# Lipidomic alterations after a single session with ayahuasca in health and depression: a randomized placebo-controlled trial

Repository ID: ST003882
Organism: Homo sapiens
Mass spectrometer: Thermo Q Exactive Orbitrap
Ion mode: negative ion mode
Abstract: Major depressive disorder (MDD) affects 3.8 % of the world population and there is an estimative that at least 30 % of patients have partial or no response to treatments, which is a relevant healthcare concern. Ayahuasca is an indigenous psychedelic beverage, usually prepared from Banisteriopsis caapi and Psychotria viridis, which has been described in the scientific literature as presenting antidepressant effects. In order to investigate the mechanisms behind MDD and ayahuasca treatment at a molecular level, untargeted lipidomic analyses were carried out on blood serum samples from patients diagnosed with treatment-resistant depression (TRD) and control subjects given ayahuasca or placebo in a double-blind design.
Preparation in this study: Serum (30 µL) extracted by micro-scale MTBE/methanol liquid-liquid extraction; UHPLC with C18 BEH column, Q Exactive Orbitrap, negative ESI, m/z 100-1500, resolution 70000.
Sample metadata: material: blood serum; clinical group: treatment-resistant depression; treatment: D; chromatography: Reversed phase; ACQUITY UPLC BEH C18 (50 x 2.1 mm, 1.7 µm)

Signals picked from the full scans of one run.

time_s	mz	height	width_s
798	496.9263	2.5e5	11
798	396.9309	2.4e5	5
798	149.0094	2.3e5	18
798	389.2181	2.2e5	19
798	150.0559	2.0e5	12
798	376.1959	1.5e5	6
798	433.2082	1.4e5	7
799	193.9619	3.9e5	29
799	613.0021	3.6e5	10
799	358.9460	3.0e5	10
799	678.9579	2.2e5	12
799	213.1135	1.9e5	10
799	247.1183	1.9e5	4
799	547.9897	3.4e5	12
799	483.0014	3.2e5	14
799	169.0506	3.0e5	28
799	274.9714	3.0e5	17
799	146.0539	2.8e5	18
799	345.2281	2.5e5	8
799	516.9515	2.5e5	11
799	251.0535	2.2e5	4
799	153.0921	2.2e5	14
799	231.1235	1.6e5	4
800	208.9347	4.0e5	14
800	129.9757	3.5e5	14
800	506.9548	3.0e5	10
800	205.9619	3.0e5	14
800	709.0213	2.9e5	13
800	286.0031	2.9e5	57
800	674.9248	2.4e5	7
800	452.9399	2.4e5	12
800	550.9208	2.2e5	10
800	543.2841	1.9e5	11
800	628.0215	1.7e5	6
800	454.9411	1.6e5	4
801	443.0456	3.0e5	15
801	301.0019	2.6e5	20
801	402.9976	2.5e5	12
801	365.1372	2.1e5	9
801	371.2074	2.1e5	6
801	141.0244	2.1e5	11
801	209.0671	3.4e5	29
801	213.0769	3.4e5	92
801	303.0398	3.1e5	13
801	819.5940	3.0e5	17
801	145.0869	2.9e5	6
801	419.2283	2.2e5	8
801	180.9400	2.1e5	8
802	401.9993	3.0e5	7
802	516.9347	2.9e5	11
802	173.9574	2.4e5	6
802	376.9541	2.3e5	12
802	260.9814	2.1e5	14
803	688.9885	4.3e5	11
803	287.0446	3.8e5	29
803	383.0140	3.5e5	25
803	437.0272	2.8e5	13
803	492.9609	2.8e5	12
803	199.0611	2.5e5	12
803	220.9809	2.1e5	7
803	500.9392	1.9e5	6
804	342.9490	3.5e5	16
804	188.9717	3.3e5	10
804	264.1605	3.0e5	30
804	462.9689	2.9e5	11
804	351.0159	2.5e5	12
804	201.0305	2.4e5	4
804	418.9683	2.4e5	17
804	338.9136	2.2e5	7
804	196.9514	2.0e5	10
804	448.0366	1.9e5	16
804	433.0187	1.8e5	9
804	582.9414	1.8e5	5
804	155.9469	1.6e5	8
804	336.9667	4.2e5	18
804	427.0017	3.8e5	9
804	569.9507	3.1e5	10
804	412.8958	2.9e5	7
804	692.9977	2.7e5	6
804	386.9825	2.7e5	4
804	198.1134	2.5e5	12
804	183.0329	2.4e5	15
804	218.0426	1.9e5	15
805	754.9367	3.9e5	12
805	509.0048	3.2e5	13
805	434.9804	2.3e5	8
806	610.9951	4.0e5	9
806	814.9434	3.8e5	10
806	738.9604	3.7e5	15
806	498.9662	3.5e5	13
806	519.0314	3.4e5	20
806	518.9655	3.2e5	14
806	510.9661	3.0e5	9
806	634.9735	2.7e5	7
806	234.9756	2.6e5	28
806	256.9458	2.4e5	12
806	336.9515	2.1e5	6
806	270.9750	2.0e5	7
806	346.9961	1.9e5	10
806	642.9394	1.8e5	5
807	748.9189	4.2e5	7
807	141.0114	4.1e5	31
807	575.9537	3.5e5	10
807	832.9123	3.1e5	12
807	502.9881	3.1e5	12
807	750.9089	2.9e5	11
807	206.9803	2.7e5	20
807	584.9911	2.7e5	9
807	830.9208	2.7e5	12
807	260.9460	2.5e5	10
807	225.1134	2.1e5	16
807	194.9278	1.8e5	9
807	363.0074	3.7e5	10
807	416.9740	3.4e5	22
807	617.9589	2.8e5	9
807	216.9845	2.7e5	10
807	542.9917	2.6e5	12
807	666.9941	1.7e5	4
808	204.0264	4.0e5	17
808	590.9386	3.5e5	9
808	508.9365	3.1e5	9
808	220.0105	2.5e5	16
808	576.9514	2.3e5	4
808	657.9570	2.3e5	7
808	535.9563	2.2e5	10
808	848.8771	1.7e5	4
809	682.9715	4.2e5	9
809	554.9714	4.1e5	13
809	221.9992	3.8e5	23
809	219.9990	3.4e5	23
809	636.9748	3.2e5	15
809	157.0355	3.2e5	14
809	276.9312	3.1e5	10
809	425.0402	2.4e5	8
809	352.9179	2.2e5	7
809	734.9362	1.8e5	7
809	451.2104	1.7e5	15
809	525.0192	2.8e5	14
809	583.0295	2.5e5	6
809	438.1981	1.5e5	7
810	732.9446	4.0e5	7
810	536.9742	3.7e5	15
810	421.0506	2.5e5	11
810	475.2547	2.4e5	15
810	117.0557	2.3e5	17
810	449.0974	1.7e5	10
810	139.0764	1.6e5	14
810	287.1141	1.2e5	9
811	445.2441	2.6e5	15
811	257.0517	2.2e5	7
811	145.0869	2.0e5	12
811	382.9823	2.0e5	10
811	375.1661	2.0e5	12
811	327.1448	1.2e5	17
812	137.0274	3.6e5	9
812	189.9795	3.0e5	25
812	379.9882	2.1e5	20
812	301.1655	1.8e5	9
812	279.2330	1.5e5	7
812	426.0419	1.4e5	4
812	163.0400	1.1e5	9
812	331.1761	2.6e5	11
812	691.9736	2.6e5	11
812	375.2022	2.4e5	12
812	228.2048	1.8e5	5
812	171.0199	1.8e5	20
813	618.9769	3.6e5	14
813	531.3168	2.6e5	10
813	313.1655	2.4e5	7
813	345.1554	2.4e5	15
813	299.1498	2.3e5	11
813	473.2756	2.1e5	24
813	763.0124	2.1e5	7
813	327.1808	1.8e5	11
813	385.1869	1.5e5	12
813	387.1659	1.4e5	7
813	313.1293	1.4e5	6
813	171.0663	1.3e5	4
813	304.9638	1.0e5	6
814	202.9968	3.3e5	5
814	447.2237	2.4e5	2
814	409.1633	2.2e5	16
814	403.1968	2.0e5	13
814	419.2288	1.9e5	10
814	389.2181	1.8e5	12
814	391.1974	1.7e5	5
814	213.0769	1.5e5	4
815	429.2124	2.1e5	4
815	419.2650	1.4e5	6
815	264.9460	4.0e5	19
815	216.9809	2.1e5	5
815	433.2079	2.0e5	15
815	371.2072	1.9e5	14
815	459.2597	1.7e5	8
815	415.1974	1.4e5	11
815	422.9352	1.2e5	10
816	111.0451	1.1e5	12
817	141.0227	3.8e5	22
817	415.2337	2.4e5	21
817	113.0608	2.0e5	7
